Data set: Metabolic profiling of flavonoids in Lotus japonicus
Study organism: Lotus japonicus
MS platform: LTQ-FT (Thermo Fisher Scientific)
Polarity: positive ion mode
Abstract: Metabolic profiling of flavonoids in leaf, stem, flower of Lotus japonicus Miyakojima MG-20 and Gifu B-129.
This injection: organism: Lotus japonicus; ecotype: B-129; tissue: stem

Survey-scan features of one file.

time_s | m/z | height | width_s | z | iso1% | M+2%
2975 | 348.5091 | 2.0e4 | 11 | 3 | 46 | -
2975 | 1067.4633 | 1.9e4 | 12 | 1 | 55 | 25
2975 | 1153.4397 | 1.7e4 | 12 | 1 | 59 | 72
2975 | 1064.4945 | 1.4e4 | 10 | 2 | 107 | -
2975 | 818.9814 | 1.4e4 | 29 | - | - | -
2975 | 1129.4729 | 1.2e4 | 12 | - | - | -
2975 | 261.3805 | 1.0e4 | 9 | - | - | -
2975 | 348.8398 | 1.0e4 | 10 | - | - | -
2975 | 543.3682 | 8.4e3 | 10 | - | - | -
2976 | 814.9871 | 2.0e4 | 308 | - | - | -
2976 | 348.5123 | 1.7e4 | 9 | 3 | 55 | -
2977 | 271.1879 | 3.5e4 | 19 | - | - | -
2977 | 941.5100 | 3.2e4 | 11 | 1 | 44 | 27
2977 | 235.1803 | 2.6e4 | 5 | - | - | -
2977 | 249.2059 | 1.7e4 | 12 | - | - | -
2977 | 533.7523 | 1.2e4 | 12 | 2 | 52 | -
2979 | 311.9946 | 8.8e3 | 31 | - | - | -
2981 | 978.4466 | 1.6e4 | 79 | 1 | 66 | -
2983 | 235.1803 | 2.9e4 | 12 | - | - | -
2983 | 1103.7008 | 2.1e4 | 8 | - | - | -
2984 | 649.2866 | 1.2e4 | 24 | - | - | -
2985 | 309.9975 | 2.2e4 | 10 | - | - | -
2986 | 308.0004 | 2.3e4 | 12 | - | - | -
2986 | 731.3459 | 1.1e4 | 8 | 1 | 42 | -
2987 | 841.3798 | 1.0e4 | 4 | - | - | -
2988 | 726.3904 | 8.7e3 | 8 | 1 | 33 | -
2990 | 811.9187 | 1.7e4 | 320 | - | - | -
2991 | 405.2077 | 1.1e4 | 28 | 2 | 34 | -
2992 | 727.3742 | 3.0e4 | 9 | 1 | 31 | -
2993 | 271.1878 | 3.4e4 | 20 | - | - | -
2993 | 810.3908 | 1.4e4 | 572 | 1 | 36 | -
2993 | 304.6407 | 1.1e4 | 40 | - | - | -
2994 | 235.1803 | 2.5e4 | 10 | 1 | 16 | -
2996 | 304.6420 | 8.3e3 | 6 | 2 | 33 | -
2997 | 992.4529 | 1.0e4 | 8 | 1 | 31 | -
2998 | 394.2071 | 2.2e4 | 7 | 1 | 18 | -
2998 | 308.0005 | 2.0e4 | 4 | - | - | -
2998 | 399.1624 | 2.0e4 | 6 | 1 | 18 | -
2998 | 249.2059 | 1.7e4 | 14 | - | - | -
2998 | 686.3224 | 8.6e3 | 7 | - | - | -
3003 | 595.1661 | 1.8e4 | 5 | 1 | 31 | -
3021 | 1101.6949 | 3.0e4 | 24 | 1 | 68 | 25
3028 | 607.2653 | 3.2e4 | 28 | 1 | 36 | -
3028 | 609.2808 | 2.2e4 | 28 | - | - | -
3067 | 304.6405 | 2.0e4 | 11 | - | - | -
3075 | 405.2082 | 2.5e4 | 18 | - | - | -
3077 | 304.6412 | 3.1e4 | 13 | 1 | 1 | -
3077 | 270.1423 | 1.1e4 | 16 | - | - | -
3077 | 203.0950 | 8.2e3 | 19 | - | - | -
3078 | 304.6446 | 1.7e4 | 8 | - | - | -
3078 | 407.4953 | 1.5e4 | 11 | 2 | 29 | -
3084 | 610.2706 | 9.8e3 | 23 | - | - | -
3090 | 439.9575 | 1.9e4 | 42 | - | - | -
3090 | 441.9552 | 9.3e3 | 118 | - | - | -
3093 | 405.4590 | 2.8e4 | 13 | - | - | -
3093 | 305.1425 | 1.1e4 | 8 | - | - | -
3095 | 610.2711 | 1.0e4 | 36 | - | - | -
3097 | 457.9685 | 2.2e4 | 38 | 1 | 13 | -
3097 | 304.6435 | 1.7e4 | 11 | 2 | 34 | -
3097 | 270.3097 | 9.4e3 | 14 | - | - | -
3097 | 408.4987 | 9.4e3 | 11 | 2 | 26 | -
3097 | 409.4927 | 9.3e3 | 51 | 1 | 33 | -
3099 | 405.2089 | 3.2e4 | 15 | - | - | -
3099 | 408.4937 | 1.8e4 | 27 | 1 | 23 | 16
3099 | 203.0957 | 1.1e4 | 12 | 3 | 32 | -
3107 | 405.2032 | 9.3e3 | 30 | - | - | -
3113 | 304.6417 | 3.2e4 | 19 | 1 | 5 | -
3113 | 405.2082 | 3.1e4 | 14 | - | - | -
3113 | 408.4946 | 1.8e4 | 13 | 2 | 27 | -
3113 | 407.4955 | 1.8e4 | 25 | - | - | -
3113 | 304.6436 | 1.7e4 | 18 | 2 | 32 | -
3113 | 405.4638 | 1.4e4 | 13 | - | - | -
3113 | 270.1424 | 1.1e4 | 9 | - | - | -
3113 | 203.0957 | 1.1e4 | 10 | 3 | 34 | -
3121 | 405.2104 | 3.1e4 | 15 | - | - | -
3121 | 405.4605 | 2.7e4 | 22 | - | - | -
3121 | 405.2136 | 1.7e4 | 25 | - | - | -
3129 | 270.3083 | 9.2e3 | 19 | - | - | -
3137 | 304.6416 | 3.2e4 | 13 | 2 | 36 | -
3137 | 841.3781 | 2.3e4 | 16 | 2 | 79 | -
3137 | 408.4950 | 1.9e4 | 11 | 2 | 27 | -
3137 | 304.6440 | 1.7e4 | 6 | 1 | 11 | -
3137 | 455.9713 | 1.6e4 | 60 | - | - | -
3137 | 812.4234 | 1.5e4 | 10 | - | - | -
3137 | 405.7108 | 1.4e4 | 9 | - | - | -
3137 | 811.3951 | 1.2e4 | 94 | - | - | -
3137 | 672.1344 | 1.1e4 | 125 | - | - | -
3137 | 270.1427 | 1.1e4 | 9 | 3 | 37 | -
3137 | 203.0963 | 1.1e4 | 20 | 3 | 34 | -
3137 | 270.3100 | 9.7e3 | 6 | - | - | -
3137 | 407.5005 | 9.4e3 | 8 | 2 | 61 | -
3137 | 409.4944 | 9.3e3 | 13 | 2 | 33 | -
3146 | 304.6419 | 3.2e4 | 12 | 2 | 34 | -
3146 | 304.6438 | 1.7e4 | 10 | 2 | 31 | -
3149 | 405.4625 | 2.7e4 | 17 | - | - | -
3162 | 304.6376 | 1.1e4 | 10 | - | - | -
3164 | 609.2678 | 3.0e4 | 107 | - | - | -
3165 | 270.1393 | 8.4e3 | 9 | 3 | 29 | -
3170 | 408.5007 | 1.0e4 | 10 | 1 | 43 | -
3181 | 304.6376 | 1.1e4 | 17 | - | - | -
3181 | 610.2708 | 1.1e4 | 23 | - | - | -
3181 | 818.9591 | 9.5e3 | 123 | - | - | -
3184 | 304.6407 | 3.2e4 | 15 | 2 | 35 | -
3184 | 203.0953 | 1.1e4 | 33 | - | - | -
3189 | 270.1410 | 1.1e4 | 21 | - | - | -
3191 | 405.7109 | 1.4e4 | 10 | - | - | -
3191 | 270.3093 | 9.5e3 | 9 | - | - | -
3195 | 405.2145 | 1.7e4 | 19 | 1 | 5 | -
3195 | 455.9733 | 1.6e4 | 20 | - | - | -
3200 | 407.4980 | 1.8e4 | 15 | - | - | -
3200 | 305.1440 | 1.1e4 | 20 | - | - | -
3200 | 203.0960 | 1.0e4 | 28 | 3 | 34 | -
3202 | 457.9695 | 2.1e4 | 30 | 1 | 13 | 48
3202 | 408.4947 | 2.0e4 | 41 | 2 | 26 | -
3202 | 842.3811 | 1.6e4 | 21 | 2 | 61 | -
3202 | 405.4651 | 1.5e4 | 35 | 2 | 28 | -
3202 | 812.4253 | 1.4e4 | 21 | - | - | -
3202 | 405.7117 | 1.4e4 | 11 | - | - | -
3214 | 810.3924 | 3.0e4 | 197 | - | - | -
3214 | 405.4594 | 2.8e4 | 40 | - | - | -
3214 | 270.1391 | 8.2e3 | 12 | 3 | 53 | -
3217 | 304.6447 | 1.6e4 | 7 | - | - | -
3217 | 408.5006 | 9.6e3 | 11 | - | - | -
3217 | 407.5019 | 8.8e3 | 11 | - | - | -
3224 | 405.2114 | 3.2e4 | 6 | - | - | -
3224 | 304.6451 | 1.6e4 | 7 | - | - | -
3224 | 305.1443 | 1.1e4 | 16 | - | - | -
3224 | 408.5007 | 1.0e4 | 6 | 1 | 5 | 33
3224 | 407.5022 | 9.7e3 | 7 | - | - | -
3237 | 405.2149 | 1.7e4 | 12 | - | - | -
3237 | 405.4655 | 1.4e4 | 7 | - | - | -
3237 | 305.1441 | 1.1e4 | 9 | - | - | -
3237 | 408.5006 | 1.0e4 | 9 | - | - | -
3248 | 304.6409 | 3.2e4 | 20 | - | - | -
3249 | 610.2705 | 1.2e4 | 20 | - | - | -
3257 | 405.2141 | 1.7e4 | 7 | - | - | -
3257 | 203.0955 | 1.0e4 | 8 | 3 | 33 | -
3257 | 270.3092 | 9.7e3 | 6 | - | - | -
3257 | 407.5011 | 9.4e3 | 7 | - | - | -
3266 | 304.6410 | 3.4e4 | 10 | 2 | 32 | -
3266 | 610.2706 | 1.1e4 | 22 | - | - | -
3266 | 203.0955 | 1.1e4 | 10 | - | - | -
3266 | 270.1408 | 1.0e4 | 10 | 3 | 25 | -
3266 | 270.1390 | 8.4e3 | 6 | 3 | 30 | -
3282 | 270.1391 | 8.8e3 | 17 | 3 | 55 | -
3282 | 270.1402 | 8.2e3 | 25 | 3 | 59 | -
3284 | 405.2093 | 3.3e4 | 26 | 2 | 44 | -
3284 | 304.6413 | 3.1e4 | 27 | 2 | 36 | -
3284 | 457.9690 | 2.0e4 | 18 | - | - | -
3284 | 407.4954 | 1.8e4 | 22 | 2 | 31 | -
3284 | 812.4238 | 1.6e4 | 25 | - | - | -
3284 | 455.9718 | 1.5e4 | 26 | - | - | -
3284 | 811.3955 | 1.3e4 | 221 | 1 | 12 | -
3284 | 270.3098 | 1.0e4 | 23 | - | - | -
3284 | 409.4940 | 9.3e3 | 23 | 1 | 35 | -
3286 | 405.2142 | 1.8e4 | 23 | 1 | 4 | -
3286 | 203.0963 | 1.1e4 | 25 | 3 | 34 | -
3288 | 304.6374 | 1.1e4 | 16 | - | - | -
3289 | 405.4645 | 1.5e4 | 20 | - | - | -
3294 | 304.6436 | 3.0e4 | 14 | - | - | -
3294 | 408.4978 | 1.9e4 | 19 | 2 | 26 | -
3294 | 816.9649 | 1.7e4 | 14 | - | - | -
3294 | 405.7134 | 1.4e4 | 15 | - | - | -
3294 | 459.9667 | 1.0e4 | 26 | 1 | 13 | -
3294 | 409.4973 | 9.4e3 | 19 | - | - | -
3294 | 407.5008 | 9.3e3 | 20 | 2 | 63 | -
3300 | 610.2712 | 1.1e4 | 26 | - | - | -
3306 | 405.2107 | 3.1e4 | 9 | - | - | -
3321 | 407.4986 | 1.8e4 | 34 | - | - | -
3323 | 405.2095 | 3.4e4 | 15 | 2 | 41 | -
3323 | 304.6417 | 3.3e4 | 16 | 2 | 35 | -
3323 | 842.3800 | 2.1e4 | 38 | 1 | 16 | 5
3323 | 455.9721 | 1.8e4 | 19 | 1 | 14 | -
3323 | 459.9670 | 1.2e4 | 19 | - | - | -
3323 | 270.1422 | 1.2e4 | 8 | 3 | 42 | -
3323 | 270.3098 | 9.8e3 | 10 | - | - | -
3325 | 457.9703 | 2.5e4 | 21 | - | - | -
3325 | 409.4948 | 1.3e4 | 34 | 2 | 32 | -
3325 | 203.0961 | 1.1e4 | 25 | - | - | -
3327 | 308.0012 | 8.4e3 | 91 | - | - | -
3329 | 607.2675 | 1.5e4 | 7 | 1 | 35 | -
3329 | 408.4992 | 1.3e4 | 35 | 2 | 29 | -
3329 | 818.9636 | 1.2e4 | 27 | - | - | -
3329 | 271.6674 | 8.2e3 | 15 | 1 | 29 | 18
3338 | 405.2112 | 3.3e4 | 35 | - | - | -
3342 | 305.1450 | 1.1e4 | 35 | - | - | -
3342 | 270.3100 | 9.8e3 | 24 | - | - | -
3345 | 408.4956 | 1.8e4 | 20 | 2 | 27 | -
3345 | 270.1430 | 1.2e4 | 28 | - | - | -
3358 | 610.2715 | 1.1e4 | 64 | - | - | -
3360 | 457.9690 | 2.0e4 | 32 | - | - | -
3360 | 405.7104 | 1.3e4 | 16 | - | - | -
3360 | 270.3081 | 9.1e3 | 15 | - | - | -
3362 | 408.5004 | 8.7e3 | 7 | - | - | -
3365 | 409.4920 | 8.4e3 | 57 | 2 | 37 | -
3368 | 405.2103 | 3.3e4 | 10 | 2 | 43 | -
3368 | 304.6418 | 3.3e4 | 19 | 1 | 6 | -
3368 | 405.2137 | 1.8e4 | 13 | 2 | 80 | -
3368 | 304.6439 | 1.8e4 | 8 | 1 | 10 | -
3368 | 270.3099 | 9.4e3 | 10 | - | - | -
3370 | 408.5012 | 9.7e3 | 9 | 1 | 45 | -
3370 | 409.4963 | 9.2e3 | 11 | 2 | 34 | -
3376 | 304.6377 | 1.2e4 | 9 | 1 | 5 | -
3378 | 309.9981 | 8.9e3 | 99 | - | - | -
3382 | 405.2139 | 1.7e4 | 11 | 1 | 4 | -
3382 | 405.7107 | 1.3e4 | 14 | - | - | -
3382 | 305.1437 | 1.1e4 | 10 | - | - | -
3382 | 408.4991 | 9.4e3 | 7 | 1 | 44 | 33
3382 | 270.3099 | 9.3e3 | 11 | - | - | -
3399 | 811.3945 | 1.1e4 | 11 | - | - | -
3410 | 405.4655 | 1.4e4 | 10 | - | - | -
